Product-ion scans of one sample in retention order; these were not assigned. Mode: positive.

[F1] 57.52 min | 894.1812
877.0121:100%
787.1158:51%
771.0326:35%
845.0243:10%
786.2485:8%
875.5866:7%
859.1569:6%
861.2551:5%
879.1894:2%

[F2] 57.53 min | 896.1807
879.1657:100%
789.0997:57%
773.0959:30%
878.2682:28%
847.1204:13%
788.2601:13%
836.5481:6%
772.0979:6%
861.2918:5%
877.2237:5%
863.1051:5%
787.2449:4%
790.1274:3%
880.5159:2%
837.6996:2%
771.0836:2%

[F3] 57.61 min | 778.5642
392.4568:100%
393.2804:85%
386.4522:37%
759.6373:24%
394.2066:17%
760.5861:14%
387.4407:8%
464.3883:2%

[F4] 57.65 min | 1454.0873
752.5822:100%
753.6454:87%
364.2859:39%
702.6158:26%
703.6229:23%
389.3307:20%
975.8708:17%
925.8805:14%
390.3089:12%
612.5997:10%
365.3355:9%
611.6116:8%
924.8531:8%
974.9905:8%
339.2619:5%
561.5957:5%
735.6921:5%
562.6000:4%

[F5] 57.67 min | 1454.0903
752.6187:100%
364.2917:30%
702.6165:29%
389.3371:16%
974.8726:15%
924.8131:14%
611.6190:9%
561.5889:5%
734.5900:4%
339.3240:4%
751.2909:3%
390.3098:2%
512.4395:2%

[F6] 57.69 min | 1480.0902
746.7435:100%
734.7202:70%
747.7484:49%
748.6635:30%
760.7253:29%
720.5926:29%
733.6565:24%
917.8572:12%
732.7413:11%
777.6783:11%
778.7103:9%
761.7763:8%
776.7126:7%
1421.2196:7%
745.4938:6%
929.6876:6%
762.6973:4%
943.7096:4%

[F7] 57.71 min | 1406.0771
703.6474:100%
702.5922:61%
704.6271:54%
364.2753:38%
926.9592:31%
925.8853:25%
365.2711:24%
339.3116:19%
562.6156:18%
561.6539:13%
340.3172:11%
924.9857:10%
563.6714:6%
366.2745:5%
685.7147:4%
684.6611:3%
462.4348:3%
686.7572:2%

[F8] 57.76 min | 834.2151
355.0691:100%
184.0729:41%
281.0506:37%
223.0634:28%
341.0170:23%
285.0092:21%
299.0608:20%
266.9987:14%
359.0279:14%
429.0884:8%
225.0423:8%
651.5352:7%
146.9816:5%
371.1001:5%
149.0445:4%
207.0317:4%
297.0825:3%
147.0656:2%

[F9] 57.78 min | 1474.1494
630.7896:100%
772.7421:94%
631.7253:83%
629.6637:66%
771.5881:39%
744.9493:31%
770.6600:24%
1456.1494:22%
365.2974:21%
995.0649:21%
769.8979:16%
791.5870:15%
712.6671:14%
884.5897:14%
702.6025:13%
1440.2623:12%
703.9972:11%
993.0123:11%

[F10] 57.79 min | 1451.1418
748.7183:100%
747.7075:73%
749.6714:46%
746.7820:32%
718.7557:10%
705.8308:10%
732.9059:8%
971.9429:7%
744.7691:6%
733.8341:6%
929.8129:5%
725.6590:5%
719.7225:5%
605.6442:5%
746.0918:4%
703.8163:4%
1433.2947:4%
364.3450:4%

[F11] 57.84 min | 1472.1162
629.6708:100%
770.7509:60%
770.0050:45%
1410.9033:23%
702.6501:23%
628.7800:17%
992.9409:15%
768.8732:10%
850.4923:9%
1377.2557:8%
1187.6676:7%
1169.9747:7%
1412.4686:6%
1170.6874:6%
1429.2271:5%
364.1933:5%
1408.7552:4%
911.6930:4%

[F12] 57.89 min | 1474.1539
732.7528:100%
746.6490:84%
744.6908:72%
773.7457:30%
772.7615:26%
758.7230:25%
1458.1974:20%
718.7695:18%
996.1129:15%
747.6495:14%
913.5880:13%
887.7349:11%
770.4326:10%
1386.2283:10%
733.4918:10%
630.9476:9%
748.7150:9%
915.8734:8%

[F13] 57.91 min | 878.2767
355.0804:100%
815.1396:82%
503.1119:29%
429.1149:25%
445.1187:20%
577.1296:17%
371.0968:16%
281.0093:13%
340.9654:9%
796.7498:8%
795.6562:8%
519.2144:7%
813.9361:5%
267.0312:5%
813.0690:4%
183.9651:4%
695.6466:4%
298.9847:4%

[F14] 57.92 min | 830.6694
645.7594:100%
771.6736:65%
631.7059:63%
183.9929:39%
668.7156:19%
812.8237:17%
772.7645:15%
743.1600:11%
689.7824:9%
770.9532:8%
813.7410:7%
609.2086:7%
661.6299:7%
185.0906:5%
630.8030:5%
774.0738:5%
647.5394:4%
748.6266:4%

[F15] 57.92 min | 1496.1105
184.0731:100%
185.0766:17%
186.0773:16%
124.9996:6%
176.8079:2%
351.0026:2%
1070.6870:2%
445.2267:2%
1019.4426:2%
1101.7632:2%
630.1550:2%
458.4613:2%
1092.3171:2%
898.8999:2%
375.0709:2%
703.5680:2%
508.3829:2%
317.7674:2%

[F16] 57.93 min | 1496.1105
749.7606:100%
748.7354:98%
750.7595:64%
747.7953:59%
794.6255:52%
762.8158:33%
1351.9357:29%
763.7177:26%
795.7162:25%
761.7418:19%
746.6586:18%
735.6819:17%
751.6626:17%
654.7128:15%
722.7534:14%
773.6638:13%
1438.2100:13%
734.7683:13%

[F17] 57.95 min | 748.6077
184.0730:100%
185.0766:24%
186.0774:10%
124.9996:3%

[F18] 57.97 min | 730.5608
340.2924:100%
339.2888:68%
341.2951:55%
184.0730:35%
391.2795:18%
390.2746:10%
392.2821:10%
293.3027:5%
135.1178:2%
292.2978:2%
675.4686:2%

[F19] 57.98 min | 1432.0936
729.6531:100%
728.6051:82%
703.6068:67%
730.6195:62%
390.2493:55%
704.6113:52%
952.8521:48%
702.6730:47%
951.9099:42%
391.2792:30%
339.2887:29%
364.2602:26%
563.6908:22%
340.2843:17%
365.2679:16%
588.6009:15%
951.0228:15%
587.6110:12%

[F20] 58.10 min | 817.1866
184.0730:100%
146.9816:58%
757.5109:37%
633.5199:28%
758.5131:23%
675.5277:16%
634.5221:15%
676.5331:15%
307.2989:12%
185.0770:9%
653.5510:6%
164.0077:6%
728.9283:5%
370.1609:5%
654.5583:5%
120.9656:4%
612.5445:4%
186.0780:4%

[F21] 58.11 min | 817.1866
757.5677:100%
758.5784:52%
711.0685:41%
727.0227:20%
773.5607:14%
799.0435:12%
183.9312:10%
623.0743:10%
785.1343:10%
697.1355:9%
675.5906:9%
774.5282:8%
631.7192:6%
799.7267:6%
676.5327:5%
719.5735:4%
694.4958:4%
693.7133:4%

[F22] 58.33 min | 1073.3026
1039.3470:100%
355.0768:42%
429.0838:42%
357.1841:34%
431.1714:30%
503.2438:29%
1038.5282:28%
430.1701:28%
356.1079:28%
505.2338:26%
281.1008:21%
504.2814:18%
371.1547:15%
267.0576:12%
341.0856:11%
372.2341:10%
283.1281:10%
282.0620:9%

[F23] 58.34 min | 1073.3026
1038.4640:100%
355.1359:89%
429.1580:52%
356.1094:46%
503.1702:38%
1037.8112:38%
504.1844:36%
430.1574:36%
281.0600:29%
445.1461:20%
371.1191:19%
1036.7684:18%
577.1625:17%
341.0669:16%
446.2294:14%
372.2102:10%
266.9939:10%
282.0014:9%

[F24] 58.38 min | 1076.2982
1041.3337:100%
357.1089:44%
355.1301:37%
431.1661:33%
505.1881:32%
1040.3198:32%
356.1136:30%
358.2410:16%
281.0356:15%
432.2252:14%
283.0713:14%
504.2294:14%
429.2372:14%
282.1071:12%
430.1494:11%
447.3030:11%
343.1586:10%
506.2972:9%

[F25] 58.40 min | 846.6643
788.6888:100%
787.6388:59%
661.6932:25%
786.6312:11%
183.9996:11%
705.8184:5%
828.7910:3%
663.7489:3%
660.6957:2%

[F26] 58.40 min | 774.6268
184.0731:100%
731.4985:23%
185.0767:18%
633.5207:9%
164.0083:9%
186.0775:6%
463.2221:3%
120.9660:3%
611.5402:2%

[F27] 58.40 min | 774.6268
731.5990:100%
184.0451:64%
633.6533:16%
185.0300:12%
414.3322:9%
651.6661:8%
481.3317:4%
186.0086:2%
463.3843:2%

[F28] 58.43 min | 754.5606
393.3722:100%
392.3748:64%
394.3680:59%
736.6807:33%
362.3229:26%
363.3311:15%
361.3427:14%
613.6650:14%
390.3451:6%
695.5562:3%
735.8176:3%

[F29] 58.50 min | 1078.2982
1043.2528:100%
357.1275:38%
358.0692:17%
431.2253:16%
355.1982:16%
359.1279:15%
506.2306:12%
507.1777:12%
433.2708:11%
356.1265:11%
505.2584:11%
1041.5970:11%
432.2402:8%
504.3712:7%
285.0431:7%
429.1989:7%
373.1780:7%
1027.2927:7%

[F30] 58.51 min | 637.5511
307.2708:100%
619.5940:29%
581.2934:13%
311.2627:7%
305.2692:6%
289.3100:5%
313.1939:4%
213.1359:3%
563.6031:3%
601.5432:3%
333.2956:3%
293.1626:3%
331.2843:2%
309.2330:2%
170.9879:2%
134.9749:2%

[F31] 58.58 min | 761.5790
184.0430:100%
294.3399:25%
184.9567:10%
295.3377:8%
296.3541:3%

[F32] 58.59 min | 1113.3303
744.7139:100%
745.7250:18%
667.3021:12%
1096.8549:11%
788.8152:10%
1095.9281:10%
892.0447:7%
772.8008:6%
756.4293:4%
811.1246:4%
1026.2416:4%
1027.1448:3%
1054.5011:3%
950.3727:3%
1050.4659:3%
476.1826:3%
891.3123:3%
766.5831:3%

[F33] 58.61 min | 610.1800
355.0696:100%
221.0844:33%
281.0511:22%
285.0096:19%
400.9843:16%
266.9989:14%
149.0448:14%
299.0615:13%
415.0367:11%
239.0950:8%
147.0656:6%
418.9950:4%
326.9657:3%
344.9766:3%
489.0560:2%
356.0701:2%

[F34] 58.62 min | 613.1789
357.0677:100%
358.0679:83%
356.0705:78%
355.0699:46%
221.0844:43%
149.0449:28%
222.0851:27%
223.0809:24%
287.0068:22%
283.0484:22%
285.0098:21%
402.9823:21%
403.9826:21%
281.0512:20%
282.0517:19%
286.0098:17%
268.9959:15%
266.9990:15%

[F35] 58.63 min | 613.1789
357.0987:100%
355.2072:52%
356.1777:52%
358.0467:33%
579.1959:6%
373.1400:6%
221.1015:4%
283.0886:4%
281.1148:4%
580.1801:4%
595.2416:3%
372.1534:3%
371.1311:3%
282.1091:3%
223.1006:2%
222.1072:2%

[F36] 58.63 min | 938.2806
237.0791:100%
341.0172:63%
355.0692:60%
285.0092:57%
281.0508:55%
266.9988:45%
359.0280:36%
299.0612:30%
149.0447:27%
225.0424:26%
223.0635:19%
568.6004:16%
147.0654:12%
207.0320:11%
221.0836:10%
324.9856:9%
415.0363:4%
311.0968:4%

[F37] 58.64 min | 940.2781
355.0692:100%
237.0789:90%
357.0675:59%
356.0705:49%
281.0501:47%
341.0167:45%
285.0089:30%
359.0277:28%
238.0791:24%
343.0158:23%
299.0605:22%
266.9989:21%
149.0449:18%
342.0182:18%
361.0252:16%
283.0474:15%
239.0758:14%
223.0634:14%

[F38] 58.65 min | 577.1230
221.0842:100%
400.9839:55%
281.0507:52%
149.0448:52%
355.0694:51%
299.0613:30%
239.0950:24%
147.0654:24%
285.0096:21%
415.0359:21%
266.9988:17%
418.9958:13%
326.9651:12%
344.9768:11%
264.2688:8%
225.0427:7%
95.0850:5%
167.0552:5%

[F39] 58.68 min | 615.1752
358.0678:100%
357.0671:75%
359.0653:53%
223.0806:41%
360.0652:39%
356.0700:31%
287.0062:30%
149.0446:30%
221.0843:29%
283.0482:28%
268.9956:25%
222.0845:23%
288.0066:23%
284.0487:23%
151.0415:21%
224.0815:19%
405.9802:19%
404.9789:18%

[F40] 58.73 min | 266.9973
266.9987:100%
224.9787:2%
250.9672:2%
223.9784:1%

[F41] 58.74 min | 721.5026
184.0056:100%
185.0189:19%
580.6774:9%
581.6609:7%
663.7216:6%
186.0817:5%
597.6442:5%
705.5097:3%
704.6744:3%
598.7128:3%
575.6669:3%

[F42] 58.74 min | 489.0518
400.9835:100%
418.9943:24%
149.0446:23%
147.0653:10%
167.0549:2%

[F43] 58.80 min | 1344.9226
1335.8269:100%
1075.6393:74%
1326.4531:52%
664.6161:50%
552.3290:49%
1140.9722:49%
1295.7246:41%
1283.2085:39%
1063.3750:36%
627.6019:30%
1175.8638:29%
981.1127:25%
1257.3142:21%
708.5292:18%
746.6944:13%
1327.1761:8%
665.4772:6%

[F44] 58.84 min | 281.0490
263.2132:100%
245.2361:52%
246.3019:25%
265.1689:18%
165.1402:13%
267.0134:12%
183.9600:6%
81.1136:6%
190.1743:5%
210.1649:4%
151.1107:4%
223.1805:4%
154.1279:4%
135.9477:4%
217.1994:4%
178.0283:3%
153.0935:3%
120.9750:3%

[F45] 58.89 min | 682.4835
665.6481:100%
311.2702:30%
664.7054:22%
297.2757:19%
558.6678:15%
595.1650:12%
622.1740:9%
461.1047:8%
193.0753:7%
504.4168:6%
308.2333:5%
502.5962:5%
624.9452:5%
556.6475:5%
536.5966:4%
587.6242:4%
584.7219:4%
396.4007:4%

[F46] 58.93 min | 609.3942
355.0694:100%
221.0841:25%
281.0510:17%
415.0363:11%
497.2720:11%
400.9838:10%
285.0095:9%
299.0611:8%
149.0448:8%
239.0950:6%
553.3345:6%
266.9986:5%
496.2675:5%
489.0556:4%
147.0654:4%
418.9936:3%

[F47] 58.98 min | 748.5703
607.6829:100%
606.8063:17%
184.0401:16%
605.6899:10%
185.0217:4%

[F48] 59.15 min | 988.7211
970.8529:100%
928.7218:41%
646.7056:38%
826.8591:22%
352.2578:19%
825.8937:13%
770.6794:11%
971.8318:10%
930.8409:10%
907.4686:10%
326.3308:10%
929.7958:10%
689.9167:9%
704.8693:9%
808.9292:9%
806.7993:9%
953.9808:9%
645.7641:8%

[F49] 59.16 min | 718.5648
184.0730:100%
340.2923:17%
339.2889:10%
341.2949:9%
718.5721:5%
326.2764:3%
379.2794:3%
325.2730:2%

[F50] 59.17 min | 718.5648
379.2776:100%
378.2893:77%
183.9783:54%
380.2646:41%
700.5905:27%
340.2769:26%
393.2905:22%
577.6011:20%
339.2841:18%
699.5641:18%
392.3066:16%
341.2668:12%
365.2599:10%
394.3152:9%
364.2793:9%
326.2758:5%
354.3091:4%
366.2717:4%

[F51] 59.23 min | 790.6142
184.0409:100%
605.6304:92%
185.0174:25%
406.3687:19%
186.0815:6%
385.4253:5%
747.6980:3%

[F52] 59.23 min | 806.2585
237.0790:100%
238.0795:28%
239.0755:28%
311.0974:7%
184.0728:4%
313.0959:3%
163.0602:3%
312.0985:3%

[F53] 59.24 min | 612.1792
357.0669:100%
355.0691:66%
221.0841:45%
356.0699:45%
281.0504:24%
149.0446:24%
285.0092:23%
402.9817:22%
287.0063:17%
283.0477:17%
266.9985:16%
223.0802:15%
222.0846:13%
268.9955:12%
299.0611:12%
417.0341:12%
147.0653:12%
239.0947:11%

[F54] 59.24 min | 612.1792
357.0966:100%
355.1341:60%
356.1167:39%
579.1984:8%
373.1231:6%
221.0640:5%
595.1515:4%
281.0753:3%
371.1821:3%
283.0318:3%
223.1076:2%
267.0203:2%
282.0529:2%
372.1637:2%

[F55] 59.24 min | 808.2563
184.0730:100%
237.0790:87%
239.0754:58%
238.0793:42%
146.9817:24%
240.0766:12%
124.9996:7%
241.0720:4%
603.5289:4%
264.2675:4%
163.0599:4%
120.9660:4%
725.3718:3%
223.0627:3%
311.0977:3%
207.0680:3%
164.0083:2%
360.1841:2%

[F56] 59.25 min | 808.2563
759.2647:100%
749.6418:23%
758.2188:20%
237.0728:10%
239.0812:10%
748.7130:6%
238.0651:6%
667.7282:6%
666.7162:5%
625.6312:4%
184.0277:3%
759.8945:3%
639.8095:2%

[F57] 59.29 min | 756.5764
364.2921:100%
365.2946:64%
363.2885:60%
697.5162:38%
184.0728:19%
393.2948:18%
146.9815:18%
394.2974:11%
392.2918:11%
551.5476:9%
573.4749:9%
295.3186:5%
164.0079:5%
738.5680:4%
294.3145:4%
615.5880:4%
95.0853:3%
551.4752:3%

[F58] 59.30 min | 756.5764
393.3076:100%
392.3284:70%
394.2958:51%
364.3205:36%
738.6364:25%
365.2915:24%
697.5641:21%
363.3187:19%
615.6293:13%
737.6813:8%
366.2739:4%

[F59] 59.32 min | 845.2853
146.9816:100%
785.5443:79%
184.0729:64%
786.5488:57%
661.5516:57%
662.5544:42%
703.5631:30%
639.5706:27%
164.0082:24%
704.5651:23%
640.5739:18%
120.9659:13%
681.5839:8%
682.5916:6%
747.5225:4%
185.0762:4%
107.8761:3%
456.9886:3%

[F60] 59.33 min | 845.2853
785.6390:100%
786.6499:52%
660.6923:21%
703.6196:10%
801.6248:8%
704.6713:7%
802.6326:6%
659.6418:5%
661.6440:3%
826.8248:2%
721.6631:2%
827.8535:2%

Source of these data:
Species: Homo sapiens
Mass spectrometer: LTQ Orbitrap Velos
Run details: method: lipidomics, positive mode; time: 18 hours; treatment: mock infection; material: Calu-3 2B4 cells
Title: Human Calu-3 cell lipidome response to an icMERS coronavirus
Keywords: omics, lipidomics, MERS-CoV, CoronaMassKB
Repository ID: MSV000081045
